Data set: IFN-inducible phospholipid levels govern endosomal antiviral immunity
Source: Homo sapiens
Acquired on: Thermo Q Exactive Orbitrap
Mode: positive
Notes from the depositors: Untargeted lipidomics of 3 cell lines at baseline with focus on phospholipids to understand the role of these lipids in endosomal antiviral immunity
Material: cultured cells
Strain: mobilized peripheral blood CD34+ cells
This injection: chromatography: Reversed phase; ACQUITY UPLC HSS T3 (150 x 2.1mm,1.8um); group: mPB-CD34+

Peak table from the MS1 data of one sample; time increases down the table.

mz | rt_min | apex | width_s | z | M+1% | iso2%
367.209 | 13.39 | 1.8e4 | 3 | - | - | -
306.035 | 13.39 | 1.7e4 | 3 | - | - | -
363.231 | 13.39 | 1.5e4 | 8 | - | - | -
241.025 | 13.39 | 1.2e4 | 4 | - | - | -
286.931 | 13.39 | 1.1e4 | 9 | - | - | -
167.154 | 13.39 | 1.2e5 | 263 | - | - | -
306.204 | 13.39 | 6.5e4 | 7 | 1 | 21 | -
210.135 | 13.39 | 5.8e4 | 5 | - | - | -
197.053 | 13.39 | 4.8e4 | 5 | - | - | -
290.269 | 13.39 | 4.3e4 | 4 | - | - | -
219.035 | 13.39 | 3.6e4 | 3 | - | - | -
445.233 | 13.39 | 3.2e4 | 7 | - | - | -
127.118 | 13.39 | 2.2e4 | 38 | - | - | -
304.038 | 13.39 | 2.0e4 | 9 | - | - | -
267.063 | 13.39 | 1.9e4 | 7 | - | - | -
343.296 | 13.41 | 7.0e4 | 5 | - | - | -
181.170 | 13.41 | 6.1e4 | 554 | - | - | -
258.064 | 13.41 | 5.8e4 | 5 | - | - | -
237.027 | 13.41 | 4.1e4 | 9 | - | - | -
312.060 | 13.41 | 1.6e4 | 7 | - | - | -
235.228 | 13.42 | 1.0e5 | 10 | - | - | -
301.285 | 13.42 | 8.1e4 | 10 | - | - | -
270.058 | 13.42 | 7.3e4 | 6 | - | - | -
305.059 | 13.42 | 7.2e4 | 3 | - | - | -
232.145 | 13.42 | 6.6e4 | 4 | - | - | -
157.134 | 13.42 | 6.5e4 | 6 | - | - | -
155.149 | 13.42 | 5.1e4 | 15 | - | - | -
212.005 | 13.42 | 4.8e4 | 7 | - | - | -
354.121 | 13.42 | 4.7e4 | 4 | - | - | -
263.042 | 13.42 | 4.3e4 | 3 | - | - | -
289.932 | 13.42 | 3.7e4 | 8 | - | - | -
488.324 | 13.42 | 3.4e4 | 5 | - | - | -
277.052 | 13.42 | 3.3e4 | 4 | - | - | -
236.028 | 13.42 | 2.7e4 | 10 | - | - | -
269.058 | 13.42 | 2.7e4 | 5 | - | - | -
218.999 | 13.44 | 1.3e5 | 5 | - | - | -
192.042 | 13.44 | 1.3e5 | 5 | - | - | -
201.033 | 13.44 | 1.3e5 | 5 | - | - | -
232.037 | 13.44 | 1.3e5 | 5 | - | - | -
258.089 | 13.44 | 1.3e5 | 4 | - | - | -
257.004 | 13.44 | 1.3e5 | 4 | - | - | -
179.048 | 13.44 | 1.3e5 | 6 | - | - | -
222.022 | 13.44 | 1.2e5 | 3 | - | - | -
173.022 | 13.44 | 1.2e5 | 4 | - | - | -
191.010 | 13.44 | 1.2e5 | 5 | - | - | -
175.999 | 13.44 | 1.1e5 | 5 | - | - | -
368.425 | 13.44 | 1.1e5 | 8 | 1 | 31 | -
162.000 | 13.44 | 1.1e5 | 3 | - | - | -
180.995 | 13.44 | 1.0e5 | 4 | - | - | -
175.029 | 13.44 | 9.5e4 | 4 | - | - | -
243.080 | 13.44 | 9.5e4 | 3 | - | - | -
232.073 | 13.44 | 9.1e4 | 5 | - | - | -
277.092 | 13.44 | 9.1e4 | 3 | - | - | -
177.044 | 13.44 | 9.1e4 | 5 | - | - | -
126.985 | 13.44 | 8.6e4 | 3 | - | - | -
237.047 | 13.44 | 8.4e4 | 4 | - | - | -
159.010 | 13.44 | 8.3e4 | 4 | - | - | -
180.011 | 13.44 | 8.3e4 | 5 | - | - | -
273.057 | 13.44 | 8.1e4 | 5 | - | - | -
182.025 | 13.44 | 8.1e4 | 5 | - | - | -
326.378 | 13.44 | 7.9e4 | 5 | - | - | -
285.082 | 13.44 | 7.9e4 | 5 | - | - | -
129.102 | 13.44 | 7.5e4 | 5 | - | - | -
347.363 | 13.44 | 7.4e4 | 8 | - | - | -
275.054 | 13.44 | 7.3e4 | 5 | - | - | -
272.102 | 13.44 | 7.3e4 | 6 | - | - | -
251.068 | 13.44 | 7.0e4 | 5 | - | - | -
163.997 | 13.44 | 7.0e4 | 3 | - | - | -
290.125 | 13.44 | 6.9e4 | 4 | - | - | -
182.992 | 13.44 | 6.8e4 | 4 | - | - | -
297.064 | 13.44 | 6.3e4 | 5 | - | - | -
287.081 | 13.44 | 6.2e4 | 3 | - | - | -
275.115 | 13.44 | 6.0e4 | 4 | - | - | -
158.022 | 13.44 | 5.7e4 | 4 | - | - | -
277.119 | 13.44 | 5.6e4 | 4 | - | - | -
279.100 | 13.44 | 5.4e4 | 5 | - | - | -
161.983 | 13.44 | 4.7e4 | 3 | - | - | -
158.002 | 13.44 | 4.7e4 | 5 | - | - | -
199.217 | 13.44 | 4.6e4 | 3 | - | - | -
165.996 | 13.44 | 4.5e4 | 3 | - | - | -
166.979 | 13.44 | 4.5e4 | 2 | - | - | -
258.279 | 13.44 | 4.3e4 | 19 | - | - | -
220.996 | 13.44 | 4.2e4 | 3 | - | - | -
251.035 | 13.44 | 4.1e4 | 6 | - | - | -
293.115 | 13.44 | 3.9e4 | 4 | - | - | -
361.379 | 13.44 | 3.7e4 | 7 | - | - | -
231.086 | 13.44 | 3.7e4 | 5 | - | - | -
284.095 | 13.44 | 3.7e4 | 3 | - | - | -
360.362 | 13.44 | 3.7e4 | 5 | - | - | -
143.118 | 13.44 | 3.6e4 | 7 | - | - | -
298.347 | 13.44 | 3.4e4 | 4 | - | - | -
252.978 | 13.44 | 3.4e4 | 3 | - | - | -
165.013 | 13.44 | 3.4e4 | 3 | - | - | -
137.096 | 13.44 | 3.3e4 | 98 | - | - | -
412.321 | 13.44 | 3.2e4 | 4 | - | - | -
262.045 | 13.44 | 3.0e4 | 3 | - | - | -
264.267 | 13.44 | 2.8e4 | 8 | - | - | -
375.394 | 13.44 | 2.8e4 | 6 | - | - | -
252.065 | 13.44 | 2.7e4 | 4 | - | - | -
329.316 | 13.44 | 2.6e4 | 10 | - | - | -
227.997 | 13.44 | 2.4e4 | 4 | - | - | -
192.007 | 13.45 | 1.3e5 | 6 | - | - | -
254.983 | 13.45 | 1.3e5 | 5 | - | - | -
258.002 | 13.45 | 1.2e5 | 4 | - | - | -
250.251 | 13.45 | 1.2e5 | 7 | - | - | -
216.028 | 13.45 | 1.0e5 | 4 | - | - | -
185.201 | 13.45 | 1.0e5 | 5 | - | - | -
156.007 | 13.45 | 9.8e4 | 5 | - | - | -
162.149 | 13.45 | 9.1e4 | 5 | - | - | -
324.145 | 13.45 | 9.0e4 | 3 | - | - | -
227.002 | 13.45 | 8.5e4 | 5 | - | - | -
271.973 | 13.45 | 8.3e4 | 5 | - | - | -
352.177 | 13.45 | 8.2e4 | 5 | - | - | -
262.998 | 13.45 | 8.1e4 | 4 | - | - | -
214.060 | 13.45 | 8.0e4 | 4 | - | - | -
291.107 | 13.45 | 7.5e4 | 4 | - | - | -
250.070 | 13.45 | 7.3e4 | 5 | - | - | -
291.123 | 13.45 | 7.0e4 | 4 | - | - | -
393.252 | 13.45 | 6.7e4 | 4 | - | - | -
216.045 | 13.45 | 5.8e4 | 4 | - | - | -
135.003 | 13.45 | 5.8e4 | 5 | - | - | -
224.001 | 13.45 | 5.3e4 | 7 | - | - | -
143.981 | 13.45 | 5.3e4 | 7 | - | - | -
246.033 | 13.45 | 5.0e4 | 5 | - | - | -
172.976 | 13.45 | 4.9e4 | 6 | - | - | -
244.954 | 13.45 | 4.8e4 | 5 | - | - | -
279.087 | 13.45 | 4.8e4 | 7 | - | - | -
181.979 | 13.45 | 4.1e4 | 5 | - | - | -
355.690 | 13.45 | 4.0e4 | 8 | - | - | -
221.232 | 13.45 | 3.9e4 | 9 | - | - | -
218.024 | 13.45 | 3.9e4 | 4 | - | - | -
291.190 | 13.45 | 3.8e4 | 7 | - | - | -
206.970 | 13.45 | 3.8e4 | 9 | - | - | -
245.054 | 13.45 | 3.7e4 | 5 | - | - | -
184.991 | 13.45 | 3.6e4 | 5 | - | - | -
176.143 | 13.45 | 3.4e4 | 6 | - | - | -
175.018 | 13.45 | 3.2e4 | 4 | - | - | -
270.957 | 13.45 | 3.0e4 | 11 | - | - | -
176.046 | 13.45 | 2.9e4 | 3 | - | - | -
145.170 | 13.45 | 2.8e4 | 5 | - | - | -
286.957 | 13.45 | 2.6e4 | 6 | - | - | -
252.058 | 13.45 | 2.5e4 | 4 | - | - | -
265.956 | 13.45 | 2.4e4 | 5 | - | - | -
240.976 | 13.47 | 1.3e5 | 5 | - | - | -
225.003 | 13.47 | 1.3e5 | 5 | - | - | -
217.111 | 13.47 | 1.3e5 | 6 | - | - | -
344.985 | 13.47 | 1.2e5 | 5 | - | - | -
211.012 | 13.47 | 1.1e5 | 10 | - | - | -
238.061 | 13.47 | 1.1e5 | 5 | - | - | -
237.041 | 13.47 | 1.0e5 | 5 | - | - | -
455.276 | 13.47 | 1.0e5 | 3 | - | - | -
183.010 | 13.47 | 9.0e4 | 6 | - | - | -
288.945 | 13.47 | 8.7e4 | 4 | - | - | -
198.080 | 13.47 | 8.2e4 | 6 | - | - | -
441.261 | 13.47 | 8.2e4 | 3 | - | - | -
155.995 | 13.47 | 7.2e4 | 7 | - | - | -
244.033 | 13.47 | 7.1e4 | 5 | - | - | -
165.965 | 13.47 | 7.1e4 | 5 | - | - | -
162.128 | 13.47 | 6.8e4 | 5 | - | - | -
243.056 | 13.47 | 6.7e4 | 5 | - | - | -
216.053 | 13.47 | 6.3e4 | 7 | - | - | -
245.972 | 13.47 | 6.1e4 | 4 | - | - | -
157.975 | 13.47 | 6.0e4 | 5 | - | - | -
167.964 | 13.47 | 5.3e4 | 5 | - | - | -
175.001 | 13.47 | 4.7e4 | 7 | - | - | -
160.007 | 13.47 | 4.4e4 | 6 | - | - | -
148.112 | 13.47 | 4.3e4 | 14 | - | - | -
180.045 | 13.47 | 4.1e4 | 5 | - | - | -
243.032 | 13.47 | 4.0e4 | 7 | - | - | -
225.998 | 13.47 | 3.6e4 | 7 | - | - | -
155.161 | 13.47 | 3.6e4 | 11 | - | - | -
433.005 | 13.47 | 3.5e4 | 5 | - | - | -
360.150 | 13.47 | 3.5e4 | 7 | - | - | -
143.154 | 13.47 | 3.3e4 | 222 | - | - | -
255.232 | 13.47 | 3.1e4 | 5 | - | - | -
175.064 | 13.47 | 3.0e4 | 5 | - | - | -
299.009 | 13.47 | 2.9e4 | 4 | - | - | -
347.959 | 13.47 | 2.7e4 | 5 | - | - | -
174.128 | 13.47 | 2.4e4 | 8 | - | - | -
163.012 | 13.47 | 2.3e4 | 5 | - | - | -
156.009 | 13.47 | 1.8e4 | 5 | - | - | -
340.394 | 13.47 | 1.6e4 | 8 | - | - | -
363.955 | 13.47 | 1.2e5 | 5 | - | - | -
219.127 | 13.47 | 1.1e5 | 6 | - | - | -
203.113 | 13.47 | 1.1e5 | 5 | - | - | -
220.028 | 13.47 | 1.1e5 | 7 | - | - | -
217.012 | 13.47 | 1.1e5 | 7 | - | - | -
362.957 | 13.47 | 1.0e5 | 5 | - | - | -
164.128 | 13.47 | 9.3e4 | 5 | - | - | -
140.996 | 13.47 | 9.3e4 | 7 | - | - | -
184.082 | 13.47 | 8.9e4 | 5 | - | - | -
159.033 | 13.47 | 8.5e4 | 6 | - | - | -
260.153 | 13.47 | 8.1e4 | 7 | - | - | -
279.148 | 13.47 | 7.8e4 | 6 | - | - | -
202.092 | 13.47 | 7.6e4 | 6 | - | - | -
197.022 | 13.47 | 7.5e4 | 7 | - | - | -
239.978 | 13.47 | 7.4e4 | 5 | - | - | -
222.005 | 13.47 | 6.7e4 | 7 | - | - | -
290.944 | 13.47 | 6.6e4 | 4 | - | - | -
282.949 | 13.47 | 6.6e4 | 5 | - | - | -
180.979 | 13.47 | 5.6e4 | 6 | - | - | -
181.065 | 13.47 | 5.3e4 | 6 | - | - | -
260.006 | 13.47 | 5.2e4 | 4 | - | - | -
279.185 | 13.47 | 5.2e4 | 5 | - | - | -
277.169 | 13.47 | 5.2e4 | 7 | - | - | -
202.994 | 13.47 | 4.9e4 | 5 | - | - | -
265.003 | 13.47 | 4.7e4 | 3 | - | - | -
244.140 | 13.47 | 4.5e4 | 4 | - | - | -
351.002 | 13.47 | 4.3e4 | 5 | - | - | -
132.096 | 13.47 | 4.1e4 | 12 | - | - | -
236.043 | 13.47 | 4.1e4 | 4 | - | - | -
279.111 | 13.47 | 4.1e4 | 3 | - | - | -
260.081 | 13.47 | 4.0e4 | 5 | - | - | -
176.983 | 13.47 | 3.8e4 | 8 | - | - | -
247.004 | 13.47 | 3.7e4 | 4 | - | - | -
158.049 | 13.47 | 3.6e4 | 5 | - | - | -
364.952 | 13.47 | 3.6e4 | 5 | - | - | -
258.138 | 13.47 | 3.6e4 | 5 | - | - | -
263.171 | 13.47 | 3.5e4 | 3 | - | - | -
241.123 | 13.47 | 3.0e4 | 3 | - | - | -
157.991 | 13.47 | 3.0e4 | 3 | - | - | -
262.150 | 13.47 | 2.5e4 | 3 | - | - | -
132.122 | 13.47 | 2.4e4 | 10 | - | - | -
183.062 | 13.47 | 2.4e4 | 3 | - | - | -
237.063 | 13.47 | 2.1e4 | 4 | - | - | -
372.347 | 13.47 | 2.0e4 | 4 | - | - | -
140.105 | 13.50 | 1.3e5 | 12 | - | - | -
222.220 | 13.50 | 6.7e4 | 10 | - | - | -
300.946 | 13.50 | 4.0e4 | 10 | - | - | -
241.087 | 13.50 | 3.8e4 | 7 | - | - | -
235.219 | 13.50 | 3.4e4 | 6 | - | - | -
259.009 | 13.50 | 3.2e4 | 4 | - | - | -
235.199 | 13.50 | 2.5e4 | 5 | - | - | -
278.128 | 13.50 | 2.3e4 | 5 | - | - | -
236.928 | 13.50 | 2.2e4 | 3 | - | - | -
250.944 | 13.50 | 1.9e4 | 3 | - | - | -
284.972 | 13.50 | 9.9e4 | 8 | - | - | -
132.133 | 13.50 | 9.2e4 | 10 | - | - | -
134.118 | 13.50 | 7.4e4 | 12 | - | - | -
226.988 | 13.50 | 7.0e4 | 6 | - | - | -
219.207 | 13.50 | 4.3e4 | 10 | - | - | -
136.062 | 13.50 | 4.0e4 | 35 | - | - | -
202.969 | 13.50 | 3.4e4 | 10 | - | - | -
162.113 | 13.50 | 3.2e4 | 5 | - | - | -
313.025 | 13.50 | 3.1e4 | 4 | - | - | -
126.089 | 13.50 | 2.8e4 | 7 | - | - | -
218.943 | 13.50 | 2.8e4 | 8 | - | - | -
155.149 | 13.50 | 2.7e4 | 7 | - | - | -
220.971 | 13.50 | 2.6e4 | 3 | - | - | -
231.252 | 13.50 | 2.4e4 | 19 | - | - | -
366.976 | 13.50 | 2.4e4 | 7 | - | - | -
132.097 | 13.50 | 2.3e4 | 5 | - | - | -
292.960 | 13.50 | 2.2e4 | 12 | - | - | -
156.079 | 13.50 | 2.1e4 | 7 | - | - | -
318.937 | 13.50 | 1.8e4 | 3 | - | - | -
834.523 | 13.50 | 1.6e4 | 7 | - | - | -
454.198 | 13.50 | 1.4e4 | 4 | - | - | -
209.081 | 13.50 | 1.4e4 | 20 | - | - | -
229.963 | 13.50 | 1.3e4 | 5 | - | - | -
262.888 | 13.52 | 6.0e4 | 5 | - | - | -
205.191 | 13.52 | 4.8e4 | 7 | - | - | -
180.894 | 13.52 | 4.3e4 | 5 | - | - | -
791.563 | 13.52 | 3.9e4 | 9 | 1 | 33 | -
249.898 | 13.52 | 3.8e4 | 5 | - | - | -
242.001 | 13.52 | 3.6e4 | 4 | - | - | -
812.542 | 13.52 | 3.0e4 | 7 | 1 | 54 | -
183.965 | 13.52 | 2.8e4 | 4 | - | - | -
144.985 | 13.52 | 2.6e4 | 5 | - | - | -
840.575 | 13.52 | 2.4e4 | 7 | 1 | 47 | -
464.953 | 13.52 | 2.4e4 | 5 | - | - | -
191.175 | 13.52 | 2.2e4 | 5 | - | - | -
257.933 | 13.52 | 1.5e4 | 5 | - | - | -
399.249 | 13.52 | 1.4e4 | 5 | - | - | -
391.829 | 13.52 | 1.2e4 | 5 | - | - | -
385.347 | 13.52 | 1.1e4 | 17 | - | - | -
284.870 | 13.53 | 6.9e4 | 7 | - | - | -
220.020 | 13.53 | 5.7e4 | 4 | - | - | -
144.928 | 13.53 | 5.6e4 | 17 | - | - | -
246.924 | 13.53 | 4.6e4 | 7 | - | - | -
328.927 | 13.53 | 2.5e4 | 7 | - | - | -
166.916 | 13.53 | 2.4e4 | 7 | - | - | -
286.916 | 13.53 | 2.0e4 | 7 | - | - | -
546.956 | 13.53 | 1.8e4 | 5 | - | - | -
838.559 | 13.53 | 1.7e4 | 9 | - | - | -
210.135 | 13.53 | 1.3e4 | 12 | - | - | -
210.205 | 13.53 | 1.2e4 | 10 | - | - | -
244.933 | 13.53 | 1.0e4 | 11 | - | - | -
191.070 | 13.53 | 7.7e3 | 22 | - | - | -
306.852 | 13.55 | 7.1e4 | 7 | - | - | -
141.133 | 13.55 | 2.5e4 | 10 | - | - | -
235.336 | 13.55 | 1.4e4 | 4 | - | - | -
382.837 | 13.55 | 1.3e4 | 5 | - | - | -
126.092 | 13.55 | 1.3e4 | 24 | - | - | -
322.826 | 13.55 | 1.2e4 | 4 | - | - | -
359.888 | 13.55 | 1.1e4 | 11 | - | - | -
289.891 | 13.55 | 1.0e4 | 4 | - | - | -
300.844 | 13.55 | 1.0e4 | 4 | - | - | -
204.913 | 13.56 | 7.8e4 | 7 | - | - | -
270.885 | 13.56 | 4.4e4 | 6 | - | - | -
310.877 | 13.56 | 3.0e4 | 7 | - | - | -
264.846 | 13.56 | 2.6e4 | 9 | - | - | -
319.896 | 13.56 | 2.2e4 | 10 | - | - | -
250.892 | 13.56 | 1.6e4 | 14 | - | - | -
788.544 | 13.56 | 1.5e4 | 12 | 1 | 59 | -
355.862 | 13.56 | 1.1e4 | 3 | - | - | -
590.425 | 13.56 | 9.3e3 | 4 | - | - | -
141.108 | 13.56 | 7.6e3 | 7 | - | - | -
790.559 | 13.58 | 7.8e4 | 10 | - | - | -
154.120 | 13.58 | 4.8e4 | 17 | - | - | -
132.134 | 13.58 | 4.0e4 | 8 | - | - | -
316.921 | 13.58 | 3.8e4 | 16 | - | - | -
333.347 | 13.58 | 2.4e4 | 13 | - | - | -
250.949 | 13.58 | 2.3e4 | 11 | - | - | -
376.849 | 13.58 | 1.6e4 | 7 | - | - | -
352.888 | 13.58 | 1.5e4 | 6 | - | - | -
304.839 | 13.58 | 1.5e4 | 5 | - | - | -
326.820 | 13.58 | 1.2e4 | 4 | - | - | -
290.885 | 13.58 | 1.1e4 | 14 | - | - | -
163.148 | 13.58 | 1.1e4 | 20 | - | - | -
762.527 | 13.58 | 1.0e4 | 7 | - | - | -
164.118 | 13.58 | 1.0e4 | 21 | - | - | -
422.885 | 13.58 | 9.9e3 | 11 | - | - | -
324.171 | 13.58 | 9.8e3 | 5 | - | - | -
290.269 | 13.58 | 9.3e3 | 7 | - | - | -
142.145 | 13.58 | 8.4e3 | 4 | - | - | -
766.531 | 13.58 | 8.2e3 | 4 | - | - | -
176.165 | 13.58 | 7.3e3 | 12 | - | - | -
416.841 | 13.58 | 6.9e3 | 4 | - | - | -
234.918 | 13.59 | 1.1e5 | 13 | - | - | -
168.946 | 13.59 | 5.3e4 | 13 | - | - | -
593.942 | 13.59 | 3.8e4 | 3 | - | - | -
235.202 | 13.59 | 1.2e4 | 26 | - | - | -
296.918 | 13.59 | 1.1e4 | 11 | - | - | -
356.914 | 13.59 | 1.1e4 | 13 | - | - | -
402.883 | 13.59 | 1.1e4 | 9 | - | - | -
526.314 | 13.59 | 8.7e3 | 9 | - | - | -
176.118 | 13.59 | 8.3e3 | 21 | - | - | -
340.883 | 13.61 | 4.2e4 | 17 | - | - | -
252.228 | 13.61 | 3.9e4 | 23 | - | - | -
266.244 | 13.61 | 2.2e4 | 24 | - | - | -
184.181 | 13.61 | 2.0e4 | 15 | - | - | -
380.875 | 13.61 | 1.7e4 | 9 | - | - | -
292.876 | 13.61 | 1.4e4 | 11 | - | - | -
198.160 | 13.61 | 1.1e4 | 11 | - | - | -
210.957 | 13.61 | 1.1e4 | 11 | - | - | -
160.145 | 13.61 | 8.3e3 | 9 | - | - | -
332.952 | 13.61 | 8.1e3 | 9 | - | - | -
146.159 | 13.61 | 7.4e3 | 6 | - | - | -
274.910 | 13.62 | 9.0e4 | 12 | - | - | -
213.208 | 13.62 | 7.1e4 | 9 | 1 | 13 | -
184.889 | 13.62 | 5.3e4 | 14 | - | - | -
238.213 | 13.62 | 2.2e4 | 26 | - | - | -
162.907 | 13.62 | 2.0e4 | 14 | - | - | -
202.228 | 13.62 | 1.7e4 | 11 | - | - | -
318.900 | 13.62 | 1.7e4 | 11 | - | - | -
245.234 | 13.62 | 1.2e4 | 7 | - | - | -
234.218 | 13.62 | 1.1e4 | 11 | - | - | -
216.207 | 13.62 | 1.1e4 | 8 | - | - | -
216.179 | 13.62 | 1.0e4 | 14 | - | - | -
171.095 | 13.62 | 7.0e3 | 11 | - | - | -
168.158 | 13.62 | 6.6e3 | 22 | - | - | -
129.139 | 13.64 | 5.3e4 | 11 | - | - | -
218.223 | 13.64 | 3.0e4 | 11 | - | - | -
224.882 | 13.64 | 2.4e4 | 11 | - | - | -
218.186 | 13.64 | 1.9e4 | 9 | - | - | -
290.853 | 13.64 | 1.4e4 | 10 | - | - | -
231.218 | 13.64 | 1.1e4 | 9 | - | - | -
208.935 | 13.64 | 8.9e3 | 5 | - | - | -
147.162 | 13.64 | 7.6e3 | 8 | - | - | -
184.074 | 13.65 | 4.9e4 | 14 | - | - | -
248.082 | 13.65 | 1.6e4 | 13 | - | - | -
230.917 | 13.65 | 1.4e4 | 9 | - | - | -
162.160 | 13.65 | 1.4e4 | 9 | - | - | -
421.271 | 13.65 | 1.1e4 | 11 | - | - | -
164.971 | 13.65 | 9.5e3 | 11 | - | - | -
340.081 | 13.65 | 9.1e3 | 11 | - | - | -
446.846 | 13.65 | 8.7e3 | 9 | - | - | -
250.080 | 13.65 | 8.4e3 | 14 | - | - | -
356.856 | 13.65 | 8.0e3 | 13 | - | - | -
160.181 | 13.65 | 7.6e3 | 5 | - | - | -
424.864 | 13.65 | 7.6e3 | 11 | - | - | -
193.002 | 13.65 | 7.0e3 | 11 | - | - | -
156.949 | 13.67 | 1.3e4 | 7 | - | - | -
178.987 | 13.67 | 1.1e4 | 9 | - | - | -
308.176 | 13.67 | 8.1e3 | 13 | - | - | -
204.207 | 13.67 | 6.6e3 | 7 | - | - | -
306.861 | 13.67 | 6.6e3 | 13 | - | - | -
144.982 | 13.68 | 4.5e4 | 23 | - | - | -
193.059 | 13.68 | 1.8e4 | 20 | - | - | -
189.045 | 13.68 | 1.6e4 | 20 | - | - | -
200.954 | 13.68 | 1.3e4 | 11 | - | - | -
294.160 | 13.68 | 1.2e4 | 13 | - | - | -
305.158 | 13.68 | 1.1e4 | 22 | - | - | -
164.013 | 13.68 | 1.1e4 | 13 | - | - | -
350.919 | 13.68 | 9.1e3 | 12 | - | - | -
186.953 | 13.68 | 7.3e3 | 6 | - | - | -
191.061 | 13.70 | 3.7e4 | 20 | - | - | -
266.897 | 13.70 | 2.9e4 | 14 | - | - | -
450.019 | 13.70 | 1.2e4 | 9 | - | - | -
164.007 | 13.70 | 1.1e4 | 10 | - | - | -
